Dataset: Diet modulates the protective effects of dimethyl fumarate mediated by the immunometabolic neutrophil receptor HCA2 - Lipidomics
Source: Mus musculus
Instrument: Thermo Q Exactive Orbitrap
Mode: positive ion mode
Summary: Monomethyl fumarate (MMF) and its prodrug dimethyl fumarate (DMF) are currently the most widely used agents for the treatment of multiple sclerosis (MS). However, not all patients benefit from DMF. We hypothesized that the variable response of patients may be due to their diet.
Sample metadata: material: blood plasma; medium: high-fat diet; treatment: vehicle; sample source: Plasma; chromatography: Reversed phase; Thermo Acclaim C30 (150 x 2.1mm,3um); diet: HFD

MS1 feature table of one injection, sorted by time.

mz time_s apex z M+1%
777.2013 424 1.0e6 3 132
944.5378 424 9.1e5 1 59
700.4884 424 8.9e5 - -
719.8730 424 8.5e5 2 80
1354.7824 424 5.4e5 1 60
881.5145 424 4.9e5 1 55
1406.2705 424 4.8e5 - -
1417.2589 424 4.0e5 - -
903.4959 424 2.8e5 - -
1003.3327 424 2.5e5 - -
876.5505 425 9.7e6 1 52
705.5528 425 5.7e6 1 39
727.5346 425 1.5e6 - -
762.5260 425 1.4e6 3 125
822.5647 425 5.8e5 - -
935.6464 425 5.8e5 2 100
892.5239 425 3.7e5 - -
980.6323 425 3.7e5 2 122
1070.1497 425 3.6e5 2 169
842.5089 425 3.1e5 1 71
1134.7707 425 2.8e5 2 186
743.5694 425 2.4e5 - -
826.5345 428 7.4e6 1 50
791.5274 428 2.8e6 1 29
798.5635 428 2.5e6 1 57
874.5556 428 2.0e6 1 48
747.8501 428 1.6e6 3 135
739.5131 428 1.2e6 1 47
894.5224 428 9.8e5 1 53
896.5366 428 9.4e5 1 38
664.4674 428 9.2e5 1 50
1424.0923 428 8.0e5 1 76
494.5651 428 7.5e5 1 31
683.5472 428 6.9e5 1 40
820.5456 428 6.8e5 - -
808.5163 428 4.3e5 1 52
724.8364 428 3.2e5 - -
1527.0885 428 2.5e5 1 109
748.5484 428 2.4e5 - -
726.5035 431 9.5e5 - -
